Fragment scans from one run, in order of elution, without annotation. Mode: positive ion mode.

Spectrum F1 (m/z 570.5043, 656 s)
m_z <- c(313.2757, 314.2781, 337.0998, 341.3109, 392.3312, 551.5044, 551.5618, 568.4848, 568.5455, 570.5025)
height <- c(30, 11, 9, 12, 6, 8, 5, 8, 11, 100)

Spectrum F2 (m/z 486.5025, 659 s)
m_z <- c(172.0960, 254.0975, 416.4228, 417.4238, 484.4877, 486.5023)
height <- c(7, 5, 15, 7, 10, 100)

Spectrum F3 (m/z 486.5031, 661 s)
m_z <- c(172.0957, 174.1069, 240.0793, 254.0997, 414.4069, 416.4242, 417.4252, 484.4820, 486.5035)
height <- c(4, 2, 1, 7, 2, 7, 8, 11, 100)

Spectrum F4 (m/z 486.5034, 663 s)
m_z <- c(172.0977, 254.1003, 414.4062, 414.4673, 416.4231, 417.4265, 484.4453, 484.4896, 486.5040)
height <- c(5, 6, 3, 2, 12, 5, 2, 11, 100)

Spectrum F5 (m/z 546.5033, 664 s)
m_z <- c(103.0514, 105.0711, 106.0722, 322.2456, 440.4298, 442.4437, 443.4474, 543.4921, 544.4877, 546.5030)
height <- c(2, 12, 1, 2, 2, 6, 2, 1, 25, 100)

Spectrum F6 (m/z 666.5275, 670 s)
m_z <- c(439.2022, 495.2735, 496.2636, 648.5159, 663.4477, 663.5663, 664.4491, 664.5562, 666.5266)
height <- c(7, 4, 3, 3, 8, 4, 8, 5, 100)

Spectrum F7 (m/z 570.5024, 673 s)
m_z <- c(105.0726, 442.4052, 568.5060, 568.5527, 570.5004)
height <- c(6, 12, 7, 8, 100)

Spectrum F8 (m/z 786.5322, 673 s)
m_z <- c(123.0910, 124.0871, 125.0843, 126.0670, 126.1019, 495.2710, 663.4528, 664.4640, 783.4275, 784.4318)
height <- c(7, 100, 16, 3, 5, 5, 7, 3, 14, 7)

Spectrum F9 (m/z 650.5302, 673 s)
m_z <- c(236.1483, 650.5295)
height <- c(3, 100)

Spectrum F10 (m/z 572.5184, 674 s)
m_z <- c(105.0697, 392.3360, 442.3969, 448.3317, 570.5041, 570.5916, 572.5170)
height <- c(8, 5, 5, 4, 62, 7, 100)

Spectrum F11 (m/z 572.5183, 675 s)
m_z <- c(105.0680, 358.3408, 388.3824, 390.3186, 570.5012, 572.5184)
height <- c(8, 4, 3, 5, 58, 100)

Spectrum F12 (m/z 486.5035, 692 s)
m_z <- c(172.0966, 254.0985, 386.3466, 416.4243, 417.4266, 484.4913, 486.5031)
height <- c(3, 6, 1, 14, 4, 4, 100)

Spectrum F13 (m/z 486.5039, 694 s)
m_z <- c(172.0958, 173.1003, 254.0997, 415.4049, 416.4246, 417.4323, 453.7957, 484.4187, 484.4820, 486.5042)
height <- c(4, 1, 8, 1, 15, 5, 1, 2, 5, 100)

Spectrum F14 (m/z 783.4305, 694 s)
m_z <- c(121.0848, 123.0896, 124.0867, 442.4488, 527.1918, 779.6915, 780.7012, 781.5822, 781.6969, 783.4316)
height <- c(7, 7, 11, 6, 5, 6, 15, 6, 7, 100)

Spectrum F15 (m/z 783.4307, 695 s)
m_z <- c(124.0868, 527.1908, 779.6750, 780.5004, 780.5732, 780.6937, 781.6196, 781.7075, 783.4312)
height <- c(5, 8, 7, 4, 4, 12, 3, 10, 100)

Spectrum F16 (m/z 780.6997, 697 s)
m_z <- c(527.1882, 777.5226, 777.6727, 778.6865, 780.6985)
height <- c(35, 34, 26, 80, 100)

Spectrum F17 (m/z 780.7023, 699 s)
m_z <- c(527.1932, 777.6683, 777.7182, 778.6216, 778.6798, 780.7053)
height <- c(62, 32, 25, 35, 54, 100)

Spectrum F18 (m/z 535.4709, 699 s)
m_z <- c(254.2834, 468.4654, 532.4842, 533.4645, 533.5015, 533.7834, 535.4716)
height <- c(3, 2, 4, 5, 6, 3, 100)

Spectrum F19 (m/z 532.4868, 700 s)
m_z <- c(105.0695, 416.4220, 530.4929, 532.4871)
height <- c(15, 13, 40, 100)

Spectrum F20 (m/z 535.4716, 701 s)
m_z <- c(105.0696, 254.2794, 468.4573, 469.8067, 532.4784, 533.4902, 535.4718)
height <- c(3, 3, 2, 1, 4, 2, 100)

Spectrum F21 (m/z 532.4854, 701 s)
m_z <- c(105.0700, 416.4286, 530.4920, 530.5238, 532.4872)
height <- c(40, 22, 49, 81, 100)

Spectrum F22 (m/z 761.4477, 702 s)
m_z <- c(149.0217, 212.9829, 230.9949, 315.1922, 325.2308, 326.2357, 353.2649, 354.2755, 431.1707, 761.4484)
height <- c(18, 10, 60, 15, 12, 9, 19, 10, 16, 100)

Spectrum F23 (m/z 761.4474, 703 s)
m_z <- c(149.0184, 230.9932, 232.9951, 249.0030, 315.1921, 351.2187, 353.2683, 413.1559, 431.1713, 761.4473)
height <- c(9, 37, 8, 10, 21, 12, 21, 10, 15, 100)

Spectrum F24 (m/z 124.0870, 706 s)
m_z <- c(108.0719, 124.0868)
height <- c(5, 100)

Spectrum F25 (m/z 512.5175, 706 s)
m_z <- c(268.1145, 274.2585, 285.2927, 440.4192, 442.4479, 469.3758, 509.5481, 510.5001, 510.5464, 512.5196)
height <- c(4, 5, 6, 4, 17, 4, 16, 15, 9, 100)

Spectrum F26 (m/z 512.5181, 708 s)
m_z <- c(172.0998, 279.1173, 440.4291, 442.4419, 469.3747, 470.3763, 509.5479, 510.5020, 510.5589, 512.5189)
height <- c(5, 5, 4, 8, 9, 8, 11, 11, 8, 100)

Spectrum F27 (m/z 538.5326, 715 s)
m_z <- c(274.2507, 282.2726, 282.3148, 299.0596, 468.4544, 489.8086, 535.4727, 536.5181, 536.5739, 538.5308)
height <- c(7, 8, 10, 6, 7, 5, 15, 33, 18, 100)

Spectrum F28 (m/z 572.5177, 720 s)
m_z <- c(105.0710, 124.0891, 204.1788, 468.4501, 469.4583, 570.5041, 572.5179)
height <- c(10, 2, 2, 2, 2, 8, 100)

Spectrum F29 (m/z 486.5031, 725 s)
m_z <- c(172.0957, 254.1008, 255.0989, 416.4248, 417.4308, 484.4830, 486.5027)
height <- c(15, 23, 3, 12, 6, 10, 100)

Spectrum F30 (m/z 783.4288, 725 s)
m_z <- c(124.0884, 254.9884, 313.2685, 440.4174, 780.7012, 781.5734, 781.6340, 781.6981, 783.4281)
height <- c(5, 5, 9, 4, 31, 6, 8, 19, 100)

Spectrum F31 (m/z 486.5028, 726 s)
m_z <- c(172.0975, 254.0993, 416.4284, 417.4279, 484.4815, 486.5014)
height <- c(12, 29, 14, 7, 9, 100)

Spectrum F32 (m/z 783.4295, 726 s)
m_z <- c(313.2819, 437.2360, 779.6751, 780.5359, 780.6998, 781.7096, 783.4282)
height <- c(6, 5, 8, 5, 14, 7, 100)

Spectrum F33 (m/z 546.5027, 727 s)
m_z <- c(105.0711, 442.4418, 544.4841, 546.5020)
height <- c(9, 4, 16, 100)

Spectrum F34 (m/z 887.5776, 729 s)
m_z <- c(531.2388, 548.2643, 549.2704, 591.2604, 592.2635, 608.2849, 609.2776, 610.2780, 827.5702, 887.5776)
height <- c(23, 36, 69, 47, 22, 45, 36, 22, 19, 100)

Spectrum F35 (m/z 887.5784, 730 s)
m_z <- c(531.2404, 548.2625, 549.2700, 550.2756, 591.2611, 608.2839, 609.2781, 610.2773, 827.5750, 887.5786)
height <- c(12, 31, 51, 17, 22, 37, 33, 11, 14, 100)

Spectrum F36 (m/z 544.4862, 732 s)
m_z <- c(105.0699, 440.1830, 442.3972, 442.4401, 541.5415, 544.4861)
height <- c(26, 16, 10, 19, 18, 100)

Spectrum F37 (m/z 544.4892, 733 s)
m_z <- c(105.0699, 442.4367, 542.4860, 544.4880)
height <- c(42, 23, 23, 100)

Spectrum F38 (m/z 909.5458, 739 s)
m_z <- c(504.2440, 539.2565, 540.2614, 565.2444, 566.2471, 626.2640, 627.2695, 904.5639, 905.5660, 906.5668)
height <- c(18, 29, 16, 16, 24, 26, 29, 18, 100, 46)

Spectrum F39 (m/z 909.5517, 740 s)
m_z <- c(538.2554, 539.2579, 540.2624, 566.2492, 626.2679, 627.2712, 904.5695, 905.5684, 906.5698, 909.5511)
height <- c(19, 24, 19, 18, 23, 20, 23, 100, 44, 22)

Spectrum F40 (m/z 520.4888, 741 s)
m_z <- c(105.0699, 270.3214, 416.4284, 518.4695, 520.4891)
height <- c(7, 3, 4, 3, 100)

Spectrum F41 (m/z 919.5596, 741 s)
m_z <- c(491.2455, 503.2407, 506.2671, 535.2656, 551.2642, 563.2664, 578.2912, 604.2672, 917.5817, 919.5621)
height <- c(17, 22, 28, 22, 27, 24, 15, 28, 27, 100)

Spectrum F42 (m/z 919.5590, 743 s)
m_z <- c(491.2451, 503.2428, 519.2751, 535.2551, 536.2526, 563.2645, 578.2874, 579.2896, 604.2659, 919.5593)
height <- c(12, 13, 12, 14, 13, 20, 12, 11, 13, 100)

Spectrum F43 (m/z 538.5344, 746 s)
m_z <- c(254.2846, 468.4546, 482.5348, 535.4698, 535.5037, 536.3397, 536.4716, 536.5107, 536.6098, 538.5336)
height <- c(8, 13, 9, 13, 7, 7, 16, 16, 20, 100)

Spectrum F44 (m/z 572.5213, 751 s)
m_z <- c(105.0722, 106.0768, 570.3325, 570.5112, 572.5219)
height <- c(3, 2, 2, 7, 100)

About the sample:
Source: Cyanobacteria
MS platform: maXis
Title: Cyanobacteria Plate 32 33 34
Keywords: cyanobacterial extracts
Accession: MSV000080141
